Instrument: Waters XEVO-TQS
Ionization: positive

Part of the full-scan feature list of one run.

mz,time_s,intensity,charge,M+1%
144.984,197,1.3e8,-,-
144.920,197,1.3e8,-,-
144.792,197,1.3e8,-,-
145.048,199,1.3e8,-,-
144.728,199,1.3e8,-,-
144.408,219,1.3e8,-,-
145.112,225,1.3e8,-,-
145.048,250,1.3e8,-,-
145.112,264,1.3e8,-,-
144.408,266,1.3e8,-,-
505.972,280,1.3e8,-,-
506.036,280,1.3e8,-,-
506.101,280,1.3e8,-,-
506.164,280,1.3e8,-,-
506.229,280,1.3e8,-,-
506.293,280,1.3e8,-,-
506.357,280,1.3e8,-,-
505.909,280,1.3e8,-,-
505.844,280,1.3e8,-,-
505.588,280,1.3e8,-,-
505.652,280,1.3e8,-,-
505.716,280,1.3e8,-,-
505.780,280,1.3e8,-,-
145.176,280,1.3e8,-,-
593.595,291,1.3e8,-,-
593.660,291,1.3e8,-,-
593.724,291,1.3e8,-,-
593.787,291,1.3e8,-,-
593.852,291,1.3e8,-,-
593.916,291,1.3e8,-,-
593.979,291,1.3e8,-,-
594.044,291,1.3e8,-,-
594.108,291,1.3e8,-,-
594.172,291,1.3e8,-,-
594.236,291,1.3e8,-,-
594.300,291,1.3e8,-,-
594.364,291,1.3e8,-,-
637.823,295,1.3e8,-,-
637.887,295,1.3e8,-,-
637.951,295,1.3e8,-,-
638.079,295,1.3e8,-,-
638.143,295,1.3e8,-,-
638.207,295,1.3e8,-,-
638.015,295,1.3e8,-,-
452.592,295,1.3e8,-,-
452.656,295,1.3e8,-,-
452.720,295,1.3e8,-,-
452.784,295,1.3e8,-,-
452.848,295,1.3e8,-,-
452.912,295,1.3e8,-,-
453.168,295,1.3e8,-,-
453.232,295,1.3e8,-,-
453.296,295,1.3e8,-,-
453.360,295,1.3e8,-,-
453.424,295,1.3e8,-,-
453.488,295,1.3e8,-,-
453.552,295,1.3e8,-,-
453.616,295,1.3e8,-,-
452.976,297,1.3e8,-,-
453.040,297,1.3e8,-,-
453.104,297,1.3e8,-,-
144.344,297,1.3e8,-,-
603.708,301,1.3e8,-,-
603.836,301,1.3e8,-,-
603.964,301,1.3e8,-,-
604.028,301,1.3e8,-,-
604.092,301,1.3e8,-,-
604.156,301,1.3e8,-,-
603.644,303,1.3e8,-,-
603.772,303,1.3e8,-,-
604.220,303,1.3e8,-,-
603.900,303,1.3e8,-,-
645.056,305,1.3e8,-,-
645.120,305,1.3e8,-,-
644.992,305,1.3e8,-,-
644.800,305,1.3e8,-,-
644.864,305,1.3e8,-,-
604.284,305,1.3e8,-,-
604.348,305,1.3e8,-,-
145.176,305,1.3e8,-,-
644.736,307,1.3e8,-,-
603.580,307,1.3e8,-,-
645.376,309,1.3e8,-,-
645.248,309,1.3e8,-,-
645.312,309,1.3e8,-,-
645.184,309,1.3e8,-,-
644.672,309,1.3e8,-,-
644.928,309,1.3e8,-,-
604.796,309,1.3e8,-,-
604.988,309,1.3e8,-,-
604.412,309,1.3e8,-,-
604.476,309,1.3e8,-,-
604.540,309,1.3e8,-,-
604.604,309,1.3e8,-,-
604.668,309,1.3e8,-,-
604.732,309,1.3e8,-,-
144.344,309,1.3e8,-,-
644.608,311,1.3e8,-,-
605.116,311,1.3e8,-,-
605.180,311,1.3e8,-,-
